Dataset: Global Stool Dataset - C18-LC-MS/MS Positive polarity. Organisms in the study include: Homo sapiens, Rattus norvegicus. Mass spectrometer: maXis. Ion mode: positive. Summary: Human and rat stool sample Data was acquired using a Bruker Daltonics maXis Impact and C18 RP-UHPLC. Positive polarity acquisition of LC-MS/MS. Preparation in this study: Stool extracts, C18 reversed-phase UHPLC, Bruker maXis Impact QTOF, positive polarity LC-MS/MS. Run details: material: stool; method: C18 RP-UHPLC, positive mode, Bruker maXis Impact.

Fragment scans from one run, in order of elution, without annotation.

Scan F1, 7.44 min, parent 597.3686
mz: 180.1043, int: 999 | mz: 181.1054, int: 234 |
mz: 305.1864, int: 143 | mz: 126.0915, int: 46

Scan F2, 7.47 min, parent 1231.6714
mz: 635.3118, int: 999 | mz: 1231.6719, int: 517 |
mz: 510.2274, int: 472 | mz: 636.3143, int: 417 |
mz: 456.2150, int: 168 | mz: 511.2310, int: 150 |
mz: 349.1421, int: 136 | mz: 367.1522, int: 104 |
mz: 637.3137, int: 84 | mz: 331.1337, int: 68 |
mz: 633.2943, int: 60 | mz: 385.1425, int: 57 |
mz: 457.2197, int: 41

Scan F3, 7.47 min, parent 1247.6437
mz: 651.2843, int: 999 | mz: 652.2855, int: 440 |
mz: 653.2887, int: 149 | mz: 649.2820, int: 109 |
mz: 650.2817, int: 55 | mz: 526.1952, int: 40

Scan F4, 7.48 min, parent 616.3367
mz: 315.1674, int: 999 | mz: 202.0832, int: 664 |
mz: 327.1672, int: 330 | mz: 180.1013, int: 292 |
mz: 148.0718, int: 148 | mz: 316.1720, int: 119 |
mz: 367.1531, int: 68 | mz: 349.1403, int: 60 |
mz: 328.1735, int: 45 | mz: 313.1493, int: 44 |
mz: 181.1051, int: 43 | mz: 331.1305, int: 41

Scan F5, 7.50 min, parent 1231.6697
mz: 635.3113, int: 999 | mz: 510.2261, int: 509 |
mz: 1231.6702, int: 450 | mz: 636.3160, int: 300 |
mz: 511.2324, int: 191 | mz: 456.2162, int: 163 |
mz: 349.1417, int: 111 | mz: 637.3120, int: 84 |
mz: 634.3007, int: 73 | mz: 633.2962, int: 70 |
mz: 466.2350, int: 50 | mz: 1229.6621, int: 49 |
mz: 457.2163, int: 48 | mz: 367.1530, int: 46 |
mz: 939.4787, int: 45 | mz: 331.1375, int: 42 |
mz: 155.0693, int: 41

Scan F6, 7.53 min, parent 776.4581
mz: 180.1015, int: 999 | mz: 484.2794, int: 567 |
mz: 485.2801, int: 195 | mz: 359.1950, int: 190 |
mz: 305.1837, int: 155 | mz: 181.1052, int: 125 |
mz: 387.1805, int: 60 | mz: 486.2920, int: 57 |
mz: 126.0899, int: 55 | mz: 360.2083, int: 54 |
mz: 635.2914, int: 50 | mz: 389.2652, int: 48 |
mz: 173.0813, int: 40

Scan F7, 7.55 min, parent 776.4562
mz: 180.1012, int: 999 | mz: 484.2812, int: 750 |
mz: 485.2853, int: 383 | mz: 359.1941, int: 189 |
mz: 305.1827, int: 175 | mz: 181.1046, int: 166 |
mz: 360.2017, int: 103 | mz: 486.2876, int: 88 |
mz: 273.0741, int: 73 | mz: 389.2869, int: 70 |
mz: 306.1985, int: 67 | mz: 443.2775, int: 64 |
mz: 303.1682, int: 57 | mz: 487.2855, int: 57 |
mz: 156.0778, int: 52 | mz: 286.1492, int: 52 |
mz: 279.2445, int: 51 | mz: 484.1701, int: 51 |
mz: 626.3380, int: 51 | mz: 120.0815, int: 48 |
mz: 288.1635, int: 48 | mz: 331.1380, int: 48 |
mz: 633.2769, int: 48 | mz: 444.3150, int: 47 |
mz: 241.1250, int: 46 | mz: 386.2002, int: 46 |
mz: 611.1489, int: 46 | mz: 121.0702, int: 46 |
mz: 442.1849, int: 46 | mz: 550.3950, int: 46 |
mz: 185.1002, int: 45 | mz: 234.1239, int: 44 |
mz: 362.2019, int: 44 | mz: 417.1892, int: 44 |
mz: 530.6855, int: 44 | mz: 247.8413, int: 44

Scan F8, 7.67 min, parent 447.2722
mz: 447.2705, int: 999 | mz: 183.1172, int: 297 |
mz: 235.1371, int: 200 | mz: 169.1004, int: 196 |
mz: 445.2591, int: 184 | mz: 403.2851, int: 176 |
mz: 261.1426, int: 150 | mz: 399.2926, int: 150 |
mz: 135.1175, int: 149 | mz: 255.2123, int: 137 |
mz: 444.2824, int: 133 | mz: 189.1818, int: 131 |
mz: 293.1791, int: 130 | mz: 430.2432, int: 128 |
mz: 117.0729, int: 123 | mz: 411.2937, int: 123 |
mz: 445.2329, int: 123 | mz: 279.2180, int: 120 |
mz: 113.0961, int: 118 | mz: 445.2963, int: 118 |
mz: 105.0653, int: 116 | mz: 132.0063, int: 116 |
mz: 251.1916, int: 116 | mz: 275.1706, int: 116 |
mz: 325.2211, int: 116 | mz: 359.2196, int: 116 |
mz: 139.0028, int: 114 | mz: 227.1746, int: 114 |
mz: 119.0968, int: 113 | mz: 121.0689, int: 113 |
mz: 188.0716, int: 113 | mz: 227.0907, int: 113 |
mz: 320.1318, int: 113 | mz: 424.2837, int: 113 |
mz: 433.1861, int: 113 | mz: 99.0714, int: 111

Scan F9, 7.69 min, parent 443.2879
mz: 443.2858, int: 999 | mz: 235.1080, int: 142 |
mz: 137.1357, int: 82 | mz: 161.1310, int: 79 |
mz: 425.2820, int: 77 | mz: 133.0995, int: 75 |
mz: 153.0997, int: 74 | mz: 163.1058, int: 73 |
mz: 159.1118, int: 69 | mz: 136.1178, int: 67 |
mz: 177.0864, int: 61 | mz: 381.0529, int: 58 |
mz: 265.9957, int: 54 | mz: 131.0828, int: 53 |
mz: 151.0743, int: 51 | mz: 381.2509, int: 51 |
mz: 187.1094, int: 51 | mz: 171.1146, int: 50 |
mz: 175.1081, int: 49 | mz: 388.2472, int: 49 |
mz: 152.1051, int: 48 | mz: 241.9248, int: 48 |
mz: 340.9190, int: 48 | mz: 149.0561, int: 47 |
mz: 97.0650, int: 47 | mz: 199.1513, int: 47 |
mz: 261.1873, int: 47 | mz: 284.2020, int: 46 |
mz: 305.1773, int: 46 | mz: 157.0949, int: 45 |
mz: 207.1175, int: 45 | mz: 219.0630, int: 45 |
mz: 343.2609, int: 45 | mz: 129.0703, int: 44 |
mz: 215.0422, int: 44 | mz: 289.1189, int: 44

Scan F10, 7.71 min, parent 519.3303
mz: 519.3270, int: 999 | mz: 431.2417, int: 404 |
mz: 517.3157, int: 220 | mz: 450.2601, int: 208 |
mz: 501.3159, int: 206 | mz: 413.2359, int: 188 |
mz: 449.2581, int: 166 | mz: 180.1014, int: 160 |
mz: 468.2732, int: 149 | mz: 432.2470, int: 147 |
mz: 261.1451, int: 146 | mz: 467.2636, int: 142 |
mz: 199.1436, int: 131 | mz: 159.1177, int: 115 |
mz: 322.1477, int: 105 | mz: 414.2384, int: 105 |
mz: 263.1568, int: 103 | mz: 500.3108, int: 103 |
mz: 395.2231, int: 102 | mz: 126.0948, int: 101 |
mz: 421.3241, int: 100 | mz: 499.2990, int: 99 |
mz: 165.1354, int: 93 | mz: 293.1855, int: 86 |
mz: 499.3864, int: 86 | mz: 183.1134, int: 83 |
mz: 394.1152, int: 82 | mz: 155.9386, int: 80 |
mz: 347.2084, int: 79 | mz: 175.0792, int: 78 |
mz: 250.1859, int: 78 | mz: 133.0991, int: 77 |
mz: 167.0721, int: 77 | mz: 221.1096, int: 77 |
mz: 281.1586, int: 77 | mz: 267.0537, int: 73

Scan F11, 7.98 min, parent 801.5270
mz: 411.2502, int: 999 | mz: 413.2658, int: 997 |
mz: 412.2542, int: 301 | mz: 414.2692, int: 240 |
mz: 391.2806, int: 49 | mz: 437.1960, int: 42

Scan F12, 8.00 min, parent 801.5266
mz: 411.2504, int: 999 | mz: 413.2656, int: 981 |
mz: 414.2703, int: 373 | mz: 412.2525, int: 363 |
mz: 437.1922, int: 301 | mz: 431.2678, int: 83 |
mz: 438.1894, int: 70 | mz: 356.2685, int: 61 |
mz: 355.2610, int: 59 | mz: 409.2386, int: 57 |
mz: 155.0698, int: 50 | mz: 437.2790, int: 47 |
mz: 177.0551, int: 47 | mz: 329.1425, int: 43 |
mz: 415.2723, int: 41 | mz: 416.2690, int: 40 |
mz: 309.2542, int: 40

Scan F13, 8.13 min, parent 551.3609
mz: 180.1016, int: 999 | mz: 136.1115, int: 258 |
mz: 181.1054, int: 148 | mz: 305.1840, int: 116 |
mz: 259.1816, int: 85 | mz: 137.1157, int: 57 |
mz: 182.1058, int: 42 | mz: 306.1893, int: 41

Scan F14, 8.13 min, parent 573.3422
mz: 202.0834, int: 999 | mz: 315.1657, int: 727 |
mz: 327.1664, int: 367 | mz: 328.1682, int: 196 |
mz: 109.1030, int: 156 | mz: 146.0596, int: 147 |
mz: 191.1446, int: 142 | mz: 140.0737, int: 141 |
mz: 275.2037, int: 136 | mz: 316.1689, int: 130 |
mz: 281.1719, int: 127 | mz: 517.3149, int: 121 |
mz: 315.2571, int: 112 | mz: 172.9426, int: 106 |
mz: 337.2083, int: 105 | mz: 479.3329, int: 96 |
mz: 133.0935, int: 95 | mz: 470.1900, int: 95 |
mz: 254.9960, int: 91 | mz: 267.0932, int: 90 |
mz: 324.2209, int: 89 | mz: 148.0714, int: 86 |
mz: 283.1857, int: 86 | mz: 399.1991, int: 86 |
mz: 234.0479, int: 85 | mz: 273.1336, int: 85 |
mz: 504.2633, int: 84 | mz: 145.1055, int: 82 |
mz: 323.1266, int: 82 | mz: 323.2124, int: 82 |
mz: 446.2157, int: 82 | mz: 293.1884, int: 81 |
mz: 344.0724, int: 81 | mz: 557.2747, int: 81 |
mz: 136.0287, int: 80 | mz: 263.8578, int: 80

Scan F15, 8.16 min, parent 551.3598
mz: 180.1006, int: 999 | mz: 136.1107, int: 336 |
mz: 181.1026, int: 171 | mz: 549.3328, int: 94 |
mz: 260.0901, int: 71 | mz: 124.0771, int: 69 |
mz: 124.1162, int: 66 | mz: 259.1798, int: 64 |
mz: 136.0818, int: 60 | mz: 357.1763, int: 57 |
mz: 305.1812, int: 57 | mz: 417.2055, int: 55 |
mz: 167.1057, int: 54 | mz: 549.3755, int: 54 |
mz: 179.9950, int: 52 | mz: 407.1892, int: 52 |
mz: 339.1621, int: 49 | mz: 155.0910, int: 48 |
mz: 259.1388, int: 48 | mz: 299.2067, int: 47 |
mz: 235.1358, int: 47 | mz: 271.1265, int: 47 |
mz: 313.2166, int: 47 | mz: 367.2660, int: 46 |
mz: 95.0861, int: 46 | mz: 425.1029, int: 43 |
mz: 237.1352, int: 43 | mz: 341.1580, int: 43 |
mz: 411.2017, int: 43 | mz: 151.1898, int: 42 |
mz: 201.1573, int: 42 | mz: 260.1772, int: 42 |
mz: 281.1780, int: 42 | mz: 107.0838, int: 41 |
mz: 139.1083, int: 41 | mz: 517.3130, int: 41

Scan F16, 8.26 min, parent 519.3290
mz: 519.3264, int: 999 | mz: 517.3116, int: 237 |
mz: 229.1335, int: 175 | mz: 264.2716, int: 124 |
mz: 149.0949, int: 117 | mz: 517.3832, int: 116 |
mz: 281.1566, int: 96 | mz: 501.3175, int: 94 |
mz: 261.1464, int: 93 | mz: 263.1604, int: 87 |
mz: 173.7953, int: 86 | mz: 165.0500, int: 85 |
mz: 467.2628, int: 79 | mz: 279.1538, int: 78 |
mz: 283.1406, int: 78 | mz: 180.1060, int: 77 |
mz: 289.1708, int: 75 | mz: 499.2920, int: 75 |
mz: 171.1275, int: 73 | mz: 225.0699, int: 73 |
mz: 293.2058, int: 72 | mz: 189.1595, int: 71 |
mz: 261.1935, int: 71 | mz: 489.0854, int: 69 |
mz: 359.2484, int: 69 | mz: 441.1983, int: 69 |
mz: 159.0789, int: 68 | mz: 317.1224, int: 67 |
mz: 405.0575, int: 67 | mz: 423.7508, int: 66 |
mz: 126.0947, int: 65 | mz: 179.0671, int: 65 |
mz: 248.1570, int: 65 | mz: 309.2324, int: 65 |
mz: 219.0982, int: 64 | mz: 341.2343, int: 64

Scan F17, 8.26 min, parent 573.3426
mz: 315.1661, int: 999 | mz: 202.0830, int: 461 |
mz: 327.1629, int: 355 | mz: 573.3423, int: 280 |
mz: 148.0725, int: 272 | mz: 146.0579, int: 240 |
mz: 316.1725, int: 184 | mz: 313.1544, int: 152 |
mz: 203.0897, int: 139 | mz: 328.1670, int: 128 |
mz: 168.1039, int: 98 | mz: 333.2187, int: 97 |
mz: 136.1083, int: 95 | mz: 269.1652, int: 91 |
mz: 213.1545, int: 89 | mz: 219.2041, int: 82 |
mz: 253.0659, int: 79 | mz: 312.7112, int: 78 |
mz: 555.3386, int: 78 | mz: 281.1620, int: 77 |
mz: 112.0793, int: 76 | mz: 279.2374, int: 76 |
mz: 108.0794, int: 74 | mz: 188.1248, int: 74 |
mz: 129.0967, int: 72 | mz: 127.0451, int: 69 |
mz: 282.1626, int: 68 | mz: 125.0990, int: 67 |
mz: 201.1598, int: 67 | mz: 184.0845, int: 64 |
mz: 204.0854, int: 64 | mz: 423.1536, int: 62 |
mz: 440.3217, int: 62 | mz: 558.2812, int: 62 |
mz: 247.1123, int: 61 | mz: 417.1764, int: 61

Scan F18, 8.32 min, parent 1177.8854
mz: 357.2802, int: 999 | mz: 358.2821, int: 239 |
mz: 375.2890, int: 149 | mz: 785.5926, int: 107 |
mz: 339.2675, int: 60 | mz: 786.5958, int: 49 |
mz: 376.2915, int: 42

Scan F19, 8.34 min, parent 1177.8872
mz: 357.2802, int: 999 | mz: 358.2822, int: 230 |
mz: 375.2894, int: 132 | mz: 785.5928, int: 73 |
mz: 339.2675, int: 56 | mz: 786.5959, int: 42

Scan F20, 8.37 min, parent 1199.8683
mz: 415.2820, int: 999 | mz: 416.2855, int: 283 |
mz: 807.5728, int: 142 | mz: 413.2657, int: 138 |
mz: 433.2910, int: 121 | mz: 808.5771, int: 76 |
mz: 417.2875, int: 42 | mz: 434.2965, int: 40

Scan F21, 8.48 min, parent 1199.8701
mz: 415.2812, int: 999 | mz: 416.2849, int: 311 |
mz: 807.5800, int: 187 | mz: 433.2913, int: 119 |
mz: 808.5787, int: 102 | mz: 413.2649, int: 82 |
mz: 417.2849, int: 45 | mz: 414.2724, int: 45

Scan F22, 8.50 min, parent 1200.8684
mz: 415.2809, int: 999 | mz: 416.2841, int: 298 |
mz: 413.2660, int: 158 | mz: 807.5762, int: 119 |
mz: 434.2942, int: 111 | mz: 433.2918, int: 97 |
mz: 808.5791, int: 71 | mz: 417.2849, int: 60 |
mz: 155.0706, int: 44

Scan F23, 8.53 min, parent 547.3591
mz: 547.3590, int: 999 | mz: 545.3448, int: 306 |
mz: 413.2709, int: 186 | mz: 152.0732, int: 183 |
mz: 281.2040, int: 154 | mz: 424.2503, int: 151 |
mz: 429.1899, int: 151 | mz: 489.2878, int: 151 |
mz: 412.9972, int: 137 | mz: 98.0707, int: 134 |
mz: 108.0485, int: 134 | mz: 305.1807, int: 134 |
mz: 501.2434, int: 134 | mz: 156.0850, int: 128 |
mz: 289.1710, int: 128 | mz: 136.1106, int: 126 |
mz: 155.0636, int: 125 | mz: 259.1711, int: 120 |
mz: 439.2383, int: 120 | mz: 161.1326, int: 117 |
mz: 527.3180, int: 117 | mz: 360.1577, int: 113 |
mz: 302.2120, int: 112 | mz: 529.3563, int: 112 |
mz: 189.1214, int: 109 | mz: 468.7590, int: 109 |
mz: 133.1068, int: 106 | mz: 305.2397, int: 106 |
mz: 433.1647, int: 106 | mz: 354.1174, int: 104 |
mz: 163.0778, int: 101 | mz: 181.1192, int: 101 |
mz: 181.1593, int: 101 | mz: 206.0781, int: 101 |
mz: 267.2128, int: 101 | mz: 431.2337, int: 101

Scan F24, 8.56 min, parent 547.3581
mz: 547.3577, int: 999 | mz: 545.3401, int: 487 |
mz: 529.3544, int: 224 | mz: 154.0578, int: 213 |
mz: 180.1004, int: 206 | mz: 159.1144, int: 167 |
mz: 261.1441, int: 165 | mz: 259.1812, int: 161 |
mz: 129.0561, int: 158 | mz: 313.1952, int: 147 |
mz: 426.2834, int: 139 | mz: 264.0896, int: 132 |
mz: 349.1488, int: 131 | mz: 359.2981, int: 129 |
mz: 475.3276, int: 129 | mz: 131.0871, int: 126 |
mz: 357.9957, int: 125 | mz: 358.1499, int: 120 |
mz: 427.2690, int: 120 | mz: 530.3579, int: 120 |
mz: 281.0005, int: 113 | mz: 363.1023, int: 113 |
mz: 412.2583, int: 113 | mz: 95.0874, int: 112 |
mz: 163.1464, int: 112 | mz: 494.2556, int: 112 |
mz: 260.1378, int: 109 | mz: 167.0695, int: 107 |
mz: 347.7129, int: 107 | mz: 360.1426, int: 107 |
mz: 373.2401, int: 107 | mz: 422.0423, int: 107 |
mz: 273.1888, int: 106 | mz: 491.2757, int: 106 |
mz: 147.0438, int: 104 | mz: 163.1083, int: 104

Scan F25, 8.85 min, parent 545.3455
mz: 545.3406, int: 999 | mz: 151.1116, int: 310 |
mz: 543.3365, int: 289 | mz: 529.4958, int: 269 |
mz: 510.1002, int: 256 | mz: 307.1859, int: 232 |
mz: 195.1417, int: 230 | mz: 448.1530, int: 222 |
mz: 166.1051, int: 212 | mz: 241.1689, int: 209 |
mz: 337.2103, int: 209 | mz: 184.0725, int: 206 |
mz: 401.1472, int: 204 | mz: 311.2181, int: 196 |
mz: 224.0605, int: 188 | mz: 322.2729, int: 186 |
mz: 95.0822, int: 183 | mz: 187.1477, int: 183 |
mz: 405.2303, int: 183 | mz: 421.3082, int: 183 |
mz: 504.2003, int: 183 | mz: 184.1028, int: 178 |
mz: 209.1257, int: 178 | mz: 269.0941, int: 178 |
mz: 379.0965, int: 178 | mz: 109.0676, int: 175 |
mz: 256.2734, int: 175 | mz: 140.9406, int: 173 |
mz: 287.1538, int: 173 | mz: 218.2315, int: 170 |
mz: 288.2007, int: 170 | mz: 388.1873, int: 170 |
mz: 177.1608, int: 168 | mz: 217.0878, int: 168 |
mz: 240.1630, int: 168 | mz: 264.0771, int: 168

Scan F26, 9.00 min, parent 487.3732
mz: 487.3746, int: 999 | mz: 121.0980, int: 204 |
mz: 171.1215, int: 156 | mz: 485.3194, int: 133 |
mz: 385.2122, int: 120 | mz: 98.9882, int: 119 |
mz: 196.0811, int: 113 | mz: 469.2924, int: 113 |
mz: 219.1414, int: 109 | mz: 231.1009, int: 109 |
mz: 485.3533, int: 108 | mz: 262.1229, int: 107 |
mz: 162.1324, int: 102 | mz: 97.1015, int: 98 |
mz: 177.1579, int: 98 | mz: 331.0563, int: 98 |
mz: 449.3273, int: 97 | mz: 289.1865, int: 96 |
mz: 260.1507, int: 94 | mz: 358.1011, int: 93 |
mz: 217.0553, int: 92 | mz: 216.1952, int: 90 |
mz: 128.9884, int: 89 | mz: 286.1855, int: 89 |
mz: 265.1859, int: 87 | mz: 311.2563, int: 87 |
mz: 427.2445, int: 87 | mz: 311.2283, int: 86 |
mz: 337.2130, int: 86 | mz: 388.3083, int: 86 |
mz: 84.8962, int: 85 | mz: 126.0524, int: 85 |
mz: 177.0944, int: 85 | mz: 209.0730, int: 85 |
mz: 431.2474, int: 85 | mz: 195.1203, int: 83

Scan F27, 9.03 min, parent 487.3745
mz: 487.3760, int: 999 | mz: 195.1124, int: 117 |
mz: 229.1682, int: 96 | mz: 96.0888, int: 88 |
mz: 209.1630, int: 86 | mz: 231.0648, int: 83 |
mz: 339.2712, int: 82 | mz: 485.3654, int: 77 |
mz: 145.1052, int: 76 | mz: 205.0865, int: 72 |
mz: 290.2186, int: 72 | mz: 166.1255, int: 71 |
mz: 219.1132, int: 71 | mz: 357.8870, int: 71 |
mz: 168.0757, int: 70 | mz: 189.1588, int: 70 |
mz: 287.1419, int: 70 | mz: 391.1109, int: 70 |
mz: 123.1098, int: 69 | mz: 306.9928, int: 69 |
mz: 123.0819, int: 68 | mz: 199.1437, int: 68 |
mz: 317.1512, int: 68 | mz: 222.1987, int: 66 |
mz: 281.1010, int: 66 | mz: 449.4119, int: 66 |
mz: 140.0747, int: 65 | mz: 383.1759, int: 65 |
mz: 126.1016, int: 64 | mz: 149.0975, int: 64 |
mz: 185.0840, int: 64 | mz: 295.1870, int: 64 |
mz: 325.2198, int: 64 | mz: 225.1597, int: 63 |
mz: 245.1922, int: 63 | mz: 249.0537, int: 63

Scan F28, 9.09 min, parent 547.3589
mz: 547.3593, int: 999 | mz: 545.3434, int: 218 |
mz: 251.1640, int: 145 | mz: 451.1955, int: 127 |
mz: 156.9255, int: 125 | mz: 309.2429, int: 118 |
mz: 365.1770, int: 118 | mz: 108.0443, int: 116 |
mz: 168.0396, int: 116 | mz: 299.1546, int: 115 |
mz: 337.1709, int: 115 | mz: 366.1691, int: 115 |
mz: 155.0883, int: 113 | mz: 203.1749, int: 113 |
mz: 286.1588, int: 113 | mz: 385.2744, int: 113 |
mz: 109.0986, int: 111 | mz: 389.2604, int: 110 |
mz: 493.1027, int: 110 | mz: 513.2466, int: 110 |
mz: 419.2129, int: 108 | mz: 491.2770, int: 108 |
mz: 119.0836, int: 106 | mz: 411.9915, int: 106 |
mz: 451.3559, int: 106 | mz: 175.1080, int: 105 |
mz: 260.1697, int: 105 | mz: 303.2218, int: 105 |
mz: 131.1145, int: 103 | mz: 135.0752, int: 103 |
mz: 172.1144, int: 103 | mz: 197.1373, int: 103 |
mz: 235.0854, int: 103 | mz: 243.1775, int: 103 |
mz: 393.1999, int: 103 | mz: 405.2415, int: 103

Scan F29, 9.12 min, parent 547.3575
mz: 547.3568, int: 999 | mz: 545.3514, int: 263 |
mz: 185.1382, int: 232 | mz: 311.1989, int: 221 |
mz: 281.1662, int: 194 | mz: 327.2362, int: 194 |
mz: 133.0979, int: 175 | mz: 309.2155, int: 175 |
mz: 315.2993, int: 160 | mz: 219.2105, int: 158 |
mz: 289.1735, int: 148 | mz: 404.2147, int: 145 |
mz: 406.7176, int: 145 | mz: 321.1713, int: 143 |
mz: 129.8456, int: 139 | mz: 264.1644, int: 135 |
mz: 120.1099, int: 133 | mz: 201.0929, int: 131 |
mz: 235.2414, int: 131 | mz: 545.3169, int: 131 |
mz: 138.0647, int: 129 | mz: 245.1591, int: 129 |
mz: 281.1279, int: 129 | mz: 325.1897, int: 129 |
mz: 395.6800, int: 129 | mz: 184.0984, int: 127 |
mz: 282.1787, int: 127 | mz: 450.3103, int: 127 |
mz: 210.1187, int: 126 | mz: 99.0794, int: 124 |
mz: 339.2209, int: 124 | mz: 283.1044, int: 122 |
mz: 345.2161, int: 122 | mz: 375.2170, int: 122 |
mz: 544.3034, int: 122 | mz: 545.4263, int: 122

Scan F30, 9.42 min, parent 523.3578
mz: 184.0702, int: 999 | mz: 124.9993, int: 213 |
mz: 333.2308, int: 189 | mz: 225.0707, int: 182 |
mz: 340.3074, int: 178 | mz: 237.1663, int: 174 |
mz: 153.1320, int: 168 | mz: 521.3407, int: 164 |
mz: 151.1114, int: 158 | mz: 343.0741, int: 153 |
mz: 436.0295, int: 153 | mz: 177.1293, int: 151 |
mz: 270.0121, int: 151 | mz: 123.1197, int: 147 |
mz: 223.1246, int: 147 | mz: 294.1998, int: 147 |
mz: 147.1217, int: 143 | mz: 234.2397, int: 143 |
mz: 271.1368, int: 139 | mz: 279.0690, int: 139 |
mz: 317.0882, int: 137 | mz: 204.1572, int: 135 |
mz: 128.9368, int: 133 | mz: 144.0849, int: 133 |
mz: 295.1126, int: 133 | mz: 99.0815, int: 131 |
mz: 104.1107, int: 131 | mz: 238.1806, int: 131 |
mz: 248.7752, int: 131 | mz: 504.3787, int: 131 |
mz: 179.2068, int: 130 | mz: 342.1506, int: 130 |
mz: 149.1367, int: 128 | mz: 150.1360, int: 128 |
mz: 197.0878, int: 128 | mz: 250.1943, int: 128
